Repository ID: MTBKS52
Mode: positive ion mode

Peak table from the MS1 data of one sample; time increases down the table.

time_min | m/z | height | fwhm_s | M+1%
14.57 | 552.570 | 7.1e0 | 4 | -
14.57 | 539.557 | 4.1e0 | 3 | -
14.58 | 141.987 | 3.6e1 | 10 | -
14.59 | 284.920 | 2.7e1 | 5 | -
14.59 | 101.510 | 1.5e1 | 7 | -
14.59 | 636.639 | 1.0e1 | 4 | -
14.59 | 540.565 | 6.1e0 | 7 | -
14.60 | 182.965 | 3.5e1 | 6 | -
14.60 | 554.557 | 6.1e0 | 5 | -
14.60 | 115.965 | 2.0e1 | 5 | -
14.60 | 483.290 | 8.1e0 | 4 | -
14.60 | 182.197 | 6.1e0 | 4 | -
14.60 | 215.892 | 6.1e0 | 3 | -
14.61 | 541.216 | 3.2e1 | 5 | 25
14.61 | 110.021 | 1.6e1 | 15 | -
14.61 | 640.152 | 6.1e0 | 4 | -
14.62 | 492.487 | 9.1e0 | 5 | -
14.63 | 641.146 | 6.5e0 | 3 | -
14.63 | 154.961 | 5.1e0 | 4 | -
14.64 | 466.269 | 2.1e1 | 4 | -
14.64 | 580.581 | 1.2e1 | 4 | -
14.64 | 602.571 | 7.1e0 | 7 | -
14.64 | 422.403 | 7.1e0 | 5 | -
14.65 | 186.982 | 3.8e1 | 4 | -
14.65 | 478.430 | 9.1e0 | 3 | -
14.65 | 606.595 | 1.5e1 | 3 | -
14.65 | 655.378 | 9.1e0 | 5 | -
14.66 | 467.285 | 1.7e1 | 2 | -
14.66 | 114.017 | 1.3e1 | 3 | -
14.66 | 156.998 | 1.2e1 | 4 | -
14.66 | 616.574 | 7.1e0 | 7 | -
14.66 | 668.349 | 5.1e0 | 4 | -
14.67 | 539.200 | 2.7e1 | 6 | -
14.67 | 149.027 | 1.2e1 | 4 | -
14.67 | 271.103 | 1.2e1 | 3 | -
14.67 | 636.304 | 1.2e1 | 6 | -
14.67 | 582.605 | 1.1e1 | 5 | -
14.67 | 158.961 | 1.0e1 | 6 | -
14.67 | 484.511 | 6.1e0 | 3 | -
14.67 | 712.681 | 5.1e0 | 4 | -
14.68 | 562.529 | 1.1e1 | 3 | -
14.68 | 632.622 | 9.1e0 | 3 | -
14.70 | 554.569 | 1.1e1 | 3 | -
14.70 | 548.506 | 9.1e0 | 4 | -
14.70 | 496.499 | 8.1e0 | 5 | -
14.70 | 337.273 | 7.1e0 | 5 | -
14.71 | 311.261 | 2.9e1 | 4 | -
14.71 | 620.627 | 1.2e1 | 5 | -
14.71 | 506.482 | 1.2e1 | 7 | -
14.71 | 576.551 | 9.1e0 | 5 | -
14.71 | 101.974 | 6.1e0 | 5 | -
14.71 | 112.519 | 3.7e1 | 9 | -
14.71 | 270.098 | 1.8e1 | 6 | -
14.71 | 468.456 | 1.4e1 | 3 | -
14.71 | 566.568 | 9.1e0 | 3 | -
14.72 | 595.606 | 6.1e0 | 4 | -
14.73 | 115.968 | 2.2e1 | 8 | -
14.74 | 182.204 | 8.1e0 | 4 | -
14.74 | 685.152 | 7.1e0 | 3 | -
14.74 | 662.652 | 6.1e0 | 3 | -
14.75 | 142.999 | 1.8e1 | 7 | -
14.75 | 113.968 | 1.1e1 | 7 | -
14.75 | 102.132 | 1.0e1 | 5 | -
14.75 | 258.905 | 9.1e0 | 9 | -
14.75 | 536.512 | 9.1e0 | 3 | -
14.76 | 271.098 | 9.1e0 | 4 | -
14.76 | 185.985 | 6.4e0 | 3 | -
14.76 | 422.380 | 5.1e0 | 4 | -
14.76 | 245.884 | 2.9e1 | 6 | -
14.76 | 311.266 | 2.3e1 | 4 | -
14.76 | 137.967 | 1.1e1 | 5 | -
14.76 | 526.539 | 1.1e1 | 3 | -
14.77 | 145.957 | 3.1e1 | 22 | -
14.77 | 115.965 | 1.8e1 | 3 | -
14.77 | 482.469 | 1.4e1 | 4 | -
14.77 | 636.641 | 1.2e1 | 4 | -
14.79 | 449.276 | 7.1e0 | 4 | -
14.79 | 101.961 | 6.2e0 | 5 | -
14.80 | 272.878 | 3.0e0 | 4 | -
14.81 | 536.521 | 1.6e1 | 6 | -
14.81 | 594.598 | 1.1e1 | 3 | -
14.81 | 576.541 | 1.0e1 | 5 | -
14.81 | 550.542 | 1.4e1 | 6 | -
14.81 | 639.143 | 1.1e1 | 5 | -
14.81 | 516.447 | 6.1e0 | 5 | -
14.82 | 578.585 | 1.5e1 | 3 | -
14.83 | 223.992 | 2.9e1 | 8 | -
14.83 | 100.012 | 2.3e1 | 9 | -
14.83 | 541.192 | 2.2e1 | 4 | -
14.83 | 560.528 | 1.3e1 | 5 | -
14.83 | 270.598 | 6.1e0 | 5 | -
14.84 | 186.987 | 3.0e1 | 5 | -
14.84 | 453.803 | 1.2e1 | 4 | -
14.84 | 506.461 | 1.1e1 | 4 | -
14.84 | 537.517 | 7.1e0 | 4 | -
14.84 | 483.263 | 7.1e0 | 4 | -
14.84 | 102.506 | 6.8e0 | 10 | -
14.84 | 600.621 | 6.1e0 | 5 | -
14.84 | 160.977 | 6.1e0 | 4 | -
14.84 | 454.447 | 5.3e0 | 5 | -
14.85 | 505.262 | 2.3e1 | 5 | -
14.85 | 117.967 | 1.6e1 | 10 | -
14.85 | 660.655 | 8.1e0 | 4 | -
14.85 | 715.185 | 8.1e0 | 4 | -
14.86 | 113.525 | 7.1e0 | 5 | -
14.87 | 186.981 | 3.6e1 | 3 | -
14.87 | 580.581 | 1.8e1 | 6 | -
14.87 | 142.993 | 1.8e1 | 3 | -
14.88 | 286.912 | 2.3e1 | 6 | -
14.88 | 314.282 | 1.9e1 | 5 | -
14.88 | 568.588 | 1.2e1 | 7 | -
14.88 | 158.965 | 1.2e1 | 4 | -
14.88 | 178.995 | 9.1e0 | 4 | -
14.88 | 552.550 | 8.1e0 | 5 | -
14.89 | 541.202 | 2.4e1 | 5 | -
14.89 | 637.315 | 1.5e1 | 6 | -
14.89 | 114.017 | 1.4e1 | 5 | -
14.90 | 100.014 | 3.1e1 | 9 | -
14.90 | 494.825 | 1.3e1 | 3 | -
14.90 | 170.099 | 4.1e0 | 5 | -
14.91 | 539.202 | 2.4e1 | 9 | -
14.91 | 494.475 | 1.4e1 | 4 | -
14.91 | 137.970 | 1.1e1 | 6 | -
14.92 | 574.531 | 9.5e0 | 5 | -
14.92 | 641.135 | 1.4e1 | 4 | -
14.92 | 492.467 | 9.1e0 | 4 | -
14.92 | 100.065 | 3.0e0 | 3 | -
14.93 | 185.987 | 1.0e1 | 6 | -
14.93 | 611.646 | 6.1e0 | 5 | -
14.95 | 522.512 | 1.6e1 | 3 | -
14.97 | 114.020 | 2.0e1 | 4 | -
14.97 | 494.479 | 2.0e1 | 5 | -
14.98 | 578.570 | 1.6e1 | 3 | -
14.98 | 648.653 | 1.1e1 | 3 | -
14.98 | 163.992 | 4.1e0 | 4 | -
14.98 | 165.995 | 3.1e1 | 11 | -
14.99 | 552.552 | 1.7e1 | 4 | -
14.99 | 624.662 | 1.6e1 | 7 | -
14.99 | 449.279 | 1.1e1 | 8 | -
14.99 | 464.444 | 5.1e0 | 4 | -
15.00 | 470.487 | 9.1e0 | 5 | -
15.01 | 610.658 | 1.5e1 | 4 | -
15.01 | 113.517 | 1.2e1 | 7 | -
15.01 | 584.620 | 7.1e0 | 3 | -
15.02 | 102.512 | 9.1e0 | 7 | -
15.02 | 402.841 | 5.8e0 | 6 | -
15.03 | 505.262 | 2.2e1 | 2 | 23
15.03 | 113.967 | 1.6e1 | 12 | -
15.03 | 137.975 | 1.3e1 | 6 | -
15.03 | 105.957 | 5.1e0 | 4 | -
15.03 | 534.502 | 1.7e1 | 3 | -
15.03 | 484.489 | 1.5e1 | 5 | -
15.04 | 256.923 | 2.7e1 | 6 | -
15.04 | 541.204 | 1.9e1 | 5 | -
15.04 | 650.664 | 1.6e1 | 4 | -
15.04 | 540.558 | 1.5e1 | 5 | -
15.04 | 563.552 | 1.0e1 | 6 | -
15.05 | 241.886 | 2.5e1 | 7 | -
15.05 | 578.578 | 2.1e1 | 4 | -
15.05 | 522.505 | 1.9e1 | 3 | -
15.05 | 100.959 | 1.9e1 | 17 | -
15.05 | 125.975 | 7.1e0 | 4 | -
15.06 | 256.928 | 2.2e1 | 4 | -
15.06 | 146.985 | 2.2e1 | 8 | -
15.06 | 167.992 | 1.6e1 | 4 | -
15.06 | 543.205 | 1.4e1 | 6 | -
15.06 | 480.453 | 1.2e1 | 5 | -
15.06 | 628.589 | 1.1e1 | 6 | -
15.06 | 136.022 | 5.1e0 | 5 | -
15.07 | 494.483 | 2.4e1 | 6 | -
15.07 | 124.968 | 1.6e1 | 6 | -
15.07 | 485.316 | 8.1e0 | 4 | -
15.08 | 604.602 | 2.1e1 | 6 | -
15.08 | 608.609 | 1.9e1 | 4 | -
15.08 | 490.450 | 7.1e0 | 5 | -
15.09 | 482.488 | 1.5e1 | 7 | -
15.09 | 504.460 | 1.0e1 | 4 | -
15.09 | 542.558 | 1.0e1 | 5 | -
15.09 | 313.915 | 1.6e1 | 6 | -
15.09 | 518.469 | 1.5e1 | 8 | -
15.09 | 248.892 | 5.1e0 | 6 | -
15.11 | 110.021 | 3.1e1 | 21 | -
15.11 | 286.918 | 2.5e1 | 5 | -
15.11 | 550.540 | 2.3e1 | 4 | -
15.11 | 506.481 | 1.7e1 | 10 | -
15.11 | 505.270 | 1.7e1 | 6 | -
15.11 | 494.824 | 1.4e1 | 6 | -
15.11 | 537.528 | 1.3e1 | 4 | -
15.11 | 149.029 | 1.1e1 | 5 | -
15.11 | 658.633 | 9.1e0 | 3 | -
15.11 | 201.977 | 6.1e0 | 4 | -
15.12 | 548.518 | 2.1e1 | 4 | -
15.12 | 156.989 | 1.5e1 | 4 | -
15.12 | 102.509 | 1.1e1 | 7 | -
15.12 | 422.375 | 5.1e0 | 3 | -
15.13 | 158.968 | 1.8e1 | 3 | -
15.13 | 482.474 | 1.6e1 | 2 | -
15.14 | 147.954 | 1.0e1 | 5 | -
15.14 | 138.984 | 3.6e1 | 12 | -
15.14 | 510.511 | 2.4e1 | 6 | -
